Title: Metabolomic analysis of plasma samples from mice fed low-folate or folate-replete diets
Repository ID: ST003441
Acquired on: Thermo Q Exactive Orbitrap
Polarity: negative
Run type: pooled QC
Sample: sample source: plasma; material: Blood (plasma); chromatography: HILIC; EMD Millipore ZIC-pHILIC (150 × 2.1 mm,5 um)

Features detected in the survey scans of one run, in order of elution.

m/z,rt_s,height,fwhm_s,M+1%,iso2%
235.032,555,8.2e4,9,-,-
189.077,555,7.3e4,49,-,-
213.050,555,7.3e4,9,-,-
184.062,555,4.9e4,54,-,-
356.088,555,3.6e4,18,-,-
231.088,555,3.4e4,66,-,-
216.088,555,2.9e4,32,-,-
244.083,555,2.8e4,24,-,-
342.136,555,2.6e4,48,-,-
329.098,555,2.6e4,6,-,-
261.047,555,2.3e4,7,-,-
297.154,555,2.0e4,9,-,-
146.059,556,1.1e5,12,-,-
334.106,556,1.0e5,13,-,-
109.041,556,9.9e4,17,-,-
227.066,556,7.3e4,9,-,-
136.992,556,5.9e4,111,-,-
79.957,556,5.8e4,11,-,-
249.047,556,5.3e4,11,-,-
108.013,556,4.9e4,11,-,-
288.076,556,4.8e4,8,-,-
310.130,556,4.4e4,12,-,-
529.059,556,4.3e4,9,-,-
303.019,556,3.9e4,9,-,-
322.114,556,3.9e4,12,-,-
249.035,556,3.4e4,8,-,-
243.030,556,3.0e4,8,-,-
329.088,556,2.9e4,11,-,-
371.067,556,2.7e4,14,-,-
241.072,556,2.3e4,15,-,-
236.174,556,2.0e4,5,-,-
238.109,557,1.3e5,111,20,-
147.030,557,1.3e5,33,-,-
356.151,557,1.0e5,14,-,-
504.950,557,3.5e4,11,-,-
95.976,557,3.3e4,11,-,-
141.003,557,3.0e4,95,-,-
397.071,557,2.1e4,6,-,-
82.030,557,1.9e4,8,-,-
145.067,558,7.9e4,12,-,-
227.093,558,5.1e4,65,-,-
145.108,558,3.9e4,13,-,-
188.105,558,3.4e4,9,-,-
125.061,558,2.6e4,58,-,-
381.204,558,2.0e4,11,-,-
378.995,559,1.2e5,9,-,-
273.008,559,9.9e4,22,-,-
212.835,559,7.9e4,91,-,-
357.078,559,6.0e4,9,-,-
341.010,559,5.0e4,11,-,-
168.016,559,3.7e4,13,-,-
122.033,559,3.0e4,119,-,-
384.973,559,2.4e4,6,-,-
131.072,559,2.0e4,38,-,-
183.018,561,6.8e4,15,-,-
321.081,561,6.0e4,22,-,-
382.049,561,5.4e4,14,-,-
309.110,561,5.3e4,13,-,-
202.073,561,3.9e4,15,-,-
308.033,561,3.8e4,11,-,-
426.973,561,3.7e4,13,-,-
288.983,561,3.5e4,12,-,-
299.025,561,3.5e4,21,-,-
241.013,561,2.6e4,12,-,-
218.011,561,2.6e4,19,-,-
503.147,561,2.5e4,11,-,-
240.144,561,2.3e4,6,-,-
139.015,561,2.1e4,34,-,-
227.794,561,1.8e4,8,-,-
299.098,562,5.7e4,13,-,-
201.020,562,5.6e4,14,-,-
460.111,562,4.7e4,8,-,-
354.034,562,3.9e4,12,-,-
225.035,562,3.4e4,8,-,-
259.013,562,2.5e4,8,-,-
145.099,562,2.5e4,8,-,-
197.056,562,2.4e4,13,-,-
185.042,562,2.3e4,9,-,-
221.119,562,2.1e4,7,-,-
487.179,563,6.6e4,12,-,-
482.093,563,4.3e4,15,-,-
180.034,563,2.8e4,24,-,-
420.006,563,2.1e4,7,-,-
314.041,564,1.0e5,11,-,-
99.045,564,5.0e4,24,-,-
377.003,564,2.5e4,17,-,-
508.005,564,2.4e4,9,-,-
132.031,564,1.9e4,8,-,-
249.023,565,1.1e5,11,-,-
439.056,565,6.5e4,8,-,-
419.958,565,5.8e4,13,-,-
218.068,565,2.9e4,5,-,-
479.925,565,2.7e4,13,-,-
301.059,565,2.6e4,18,-,-
150.056,565,2.5e4,32,-,-
311.111,565,2.5e4,15,-,-
461.038,565,2.2e4,5,-,-
330.015,565,2.2e4,7,-,-
435.918,566,5.6e4,18,-,-
319.955,566,4.2e4,19,-,-
229.972,566,3.2e4,17,-,-
400.951,566,2.7e4,9,-,-
401.947,568,8.3e4,13,21,-
299.970,568,8.0e4,15,-,-
125.005,568,7.7e4,17,-,-
286.979,568,7.4e4,11,-,-
124.014,568,7.2e4,15,-,-
418.001,568,4.7e4,9,-,-
124.045,568,4.4e4,9,-,-
377.087,568,4.1e4,13,-,-
206.011,568,4.0e4,15,-,-
483.896,568,3.9e4,12,-,-
363.092,568,3.2e4,13,-,-
172.001,568,3.0e4,72,-,-
166.023,568,2.3e4,78,-,-
210.078,568,1.9e4,6,-,-
120.046,568,1.8e4,20,-,-
278.043,569,1.3e5,12,-,-
124.011,569,1.0e5,15,-,-
113.036,569,9.9e4,20,-,-
298.972,569,8.3e4,15,33,-
329.125,569,7.1e4,92,-,-
357.940,569,6.7e4,13,-,-
310.997,569,6.1e4,8,-,-
405.919,569,5.1e4,9,-,-
305.012,569,5.1e4,14,-,-
376.968,569,3.5e4,25,-,-
114.902,569,3.5e4,45,-,-
153.029,569,3.0e4,31,-,-
337.092,569,2.3e4,11,-,-
287.963,569,1.8e4,13,-,-
300.025,569,1.7e4,8,-,-
125.900,570,1.3e5,25,-,-
269.965,570,9.3e4,13,-,-
313.052,570,8.3e4,15,-,-
216.831,570,3.9e4,36,-,-
285.939,570,2.3e4,11,-,-
341.937,570,2.2e4,9,-,-
247.983,570,2.1e4,12,-,-
102.020,570,1.7e4,12,-,-
193.021,570,1.6e4,8,-,-
203.835,571,9.7e4,154,-,-
123.972,571,6.4e4,13,-,-
243.018,571,2.7e4,7,-,-
198.078,571,1.8e4,12,-,-
163.988,571,1.6e4,8,-,-
353.044,572,2.2e4,19,-,-
149.061,572,1.8e4,10,-,-
377.143,572,1.8e4,12,-,-
145.051,574,5.6e4,59,-,-
335.937,574,3.5e4,15,-,-
531.905,574,3.3e4,17,-,-
144.067,574,2.3e4,29,-,-
90.028,574,1.6e4,17,-,-
489.068,574,1.5e4,16,-,-
205.833,575,1.1e5,118,-,-
140.036,575,2.6e4,48,-,-
299.914,575,2.5e4,19,-,-
168.949,575,2.2e4,26,-,-
202.120,575,1.6e4,13,-,-
207.831,576,4.4e4,120,-,-
219.088,576,2.5e4,42,-,-
277.932,576,2.4e4,61,-,-
418.848,576,2.2e4,17,-,-
236.174,576,2.0e4,40,-,-
250.037,577,2.6e4,74,-,-
265.020,577,1.8e4,6,-,-
225.100,578,4.5e4,11,-,-
377.984,578,2.8e4,17,-,-
170.046,578,2.5e4,25,-,-
371.067,578,2.1e4,33,-,-
138.988,578,1.7e4,18,-,-
127.015,580,2.6e4,92,-,-
414.877,580,2.2e4,12,-,-
470.010,580,2.2e4,39,-,-
148.962,580,2.0e4,10,-,-
366.036,580,1.9e4,17,-,-
289.909,580,1.8e4,17,-,-
245.104,580,1.6e4,19,-,-
324.095,581,6.7e4,14,-,-
364.890,581,5.3e4,66,-,-
244.120,581,2.0e4,10,-,-
247.083,581,1.6e4,13,-,-
327.986,581,1.5e4,13,-,-
114.020,582,1.2e5,14,-,-
217.084,582,9.4e4,11,-,-
313.932,582,7.9e4,91,-,-
896.909,582,4.0e4,16,-,-
192.912,582,3.5e4,6,-,-
350.861,582,3.4e4,23,-,-
162.049,582,3.4e4,11,-,-
218.811,582,2.9e4,20,-,-
166.062,582,2.5e4,21,-,-
310.878,582,2.4e4,17,-,-
195.940,582,2.3e4,8,-,-
172.143,582,2.2e4,185,-,-
226.109,582,2.1e4,12,-,-
319.900,582,2.1e4,12,-,-
268.072,582,2.1e4,14,-,-
203.093,582,2.0e4,12,-,-
